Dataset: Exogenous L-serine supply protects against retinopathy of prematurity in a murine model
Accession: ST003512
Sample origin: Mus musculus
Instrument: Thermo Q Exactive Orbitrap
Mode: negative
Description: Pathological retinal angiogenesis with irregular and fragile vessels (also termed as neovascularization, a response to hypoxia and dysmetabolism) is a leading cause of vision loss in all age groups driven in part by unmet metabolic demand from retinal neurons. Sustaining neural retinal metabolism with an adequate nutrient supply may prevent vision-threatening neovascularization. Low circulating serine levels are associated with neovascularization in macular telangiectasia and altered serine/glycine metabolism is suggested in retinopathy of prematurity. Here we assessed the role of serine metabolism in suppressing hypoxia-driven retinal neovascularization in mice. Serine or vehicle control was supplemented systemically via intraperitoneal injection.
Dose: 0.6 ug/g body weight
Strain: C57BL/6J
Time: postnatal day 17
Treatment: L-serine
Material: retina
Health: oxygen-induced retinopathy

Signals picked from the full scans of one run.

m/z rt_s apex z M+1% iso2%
96.9685 6 2.4e5 - - -
146.0232 7 1.2e6 - - -
80.9639 7 6.0e5 - - -
73.0282 7 5.2e5 - - -
96.0077 7 4.5e5 - - -
93.0332 9 5.9e5 - - -
219.1740 9 1.1e5 - - -
94.9792 10 2.9e6 - - -
172.9564 10 7.2e5 - - -
95.9789 10 1.1e5 - - -
154.9458 12 3.6e5 - - -
116.9271 12 1.3e5 - - -
82.0285 20 2.6e5 - - -
149.9930 23 2.6e5 1 6 -
90.0084 25 2.3e5 - - -
106.0195 35 1.1e5 - - -
132.0552 36 1.4e6 - - -
121.0505 36 8.2e5 - - -
130.0396 36 7.8e5 - - -
120.0553 36 7.6e5 - - -
118.0396 36 5.7e5 - - -
157.0504 36 5.6e5 - - -
171.0661 36 5.1e5 1 8 -
105.0444 36 5.1e5 - - -
146.0708 36 2.0e5 1 9 -
173.0818 36 1.6e5 - - -
89.0133 36 1.4e5 - - -
183.0661 36 1.2e5 - - -
189.0767 39 2.1e5 - - -
145.0505 40 1.1e6 - - -
123.0549 40 3.5e5 - - -
175.0610 40 2.8e5 - - -
210.0771 43 1.3e5 - - -
107.0349 52 5.6e6 - - -
110.0345 52 5.0e5 - - -
96.0554 52 1.6e5 - - -
106.0193 53 1.1e5 - - -
138.0658 54 1.8e5 - - -
68.0129 56 1.9e5 - - -
165.0767 56 1.0e5 - - -
148.0501 57 5.2e5 - - -
187.0610 57 1.7e5 - - -
108.0383 57 1.6e5 - - -
161.0453 57 1.6e5 - - -
106.0594 57 1.6e5 - - -
133.0505 61 7.8e5 - - -
106.0199 61 1.3e5 - - -
173.0454 61 1.1e5 - - -
186.0770 62 4.1e5 - - -
213.0880 62 1.8e5 - - -
119.0600 62 1.1e5 - - -
106.0596 82 1.2e5 - - -
109.0393 83 1.6e6 1 4 -
136.0501 83 5.0e5 - - -
122.0345 83 4.7e5 1 4 -
147.0661 83 3.7e5 - - -
81.0445 83 3.4e5 1 4 -
172.0614 83 2.5e5 1 11 -
177.0767 83 2.5e5 - - -
149.0454 83 2.1e5 - - -
108.0189 83 1.7e5 - - -
121.0393 83 1.6e5 - - -
184.0614 83 1.4e5 1 11 -
161.0817 83 1.2e5 - - -
134.0709 83 1.2e5 - - -
174.0770 83 1.2e5 - - -
91.0288 85 1.2e6 - - -
107.0429 85 7.6e5 - - -
92.0241 85 7.5e5 - - -
163.0610 85 6.9e5 - - -
82.0398 85 6.1e5 - - -
159.0661 85 4.2e5 - - -
150.0658 85 4.2e5 - - -
124.0502 85 3.0e5 - - -
162.0658 85 2.6e5 - - -
82.0285 85 2.2e5 - - -
198.0770 85 2.1e5 - - -
190.0719 85 1.8e5 - - -
202.0720 85 1.6e5 - - -
216.0877 85 1.5e5 - - -
160.0501 85 1.4e5 - - -
185.0818 85 1.2e5 - - -
200.0927 85 1.2e5 - - -
90.0085 89 4.9e5 - - -
144.0552 89 2.4e5 - - -
95.0238 89 2.4e5 - - -
116.0240 89 2.1e5 - - -
156.0551 89 1.3e5 - - -
214.0720 89 1.1e5 - - -
146.0345 89 1.1e5 - - -
119.0236 89 1.1e5 - - -
201.0767 89 1.1e5 - - -
134.0345 90 3.7e5 - - -
106.0197 102 1.3e5 - - -
133.0392 104 1.1e5 - - -
212.0928 104 1.0e5 - - -
106.0594 109 1.3e5 - - -
106.0597 118 1.1e5 - - -
76.9687 138 6.1e5 - - -
106.0199 144 1.2e5 - - -
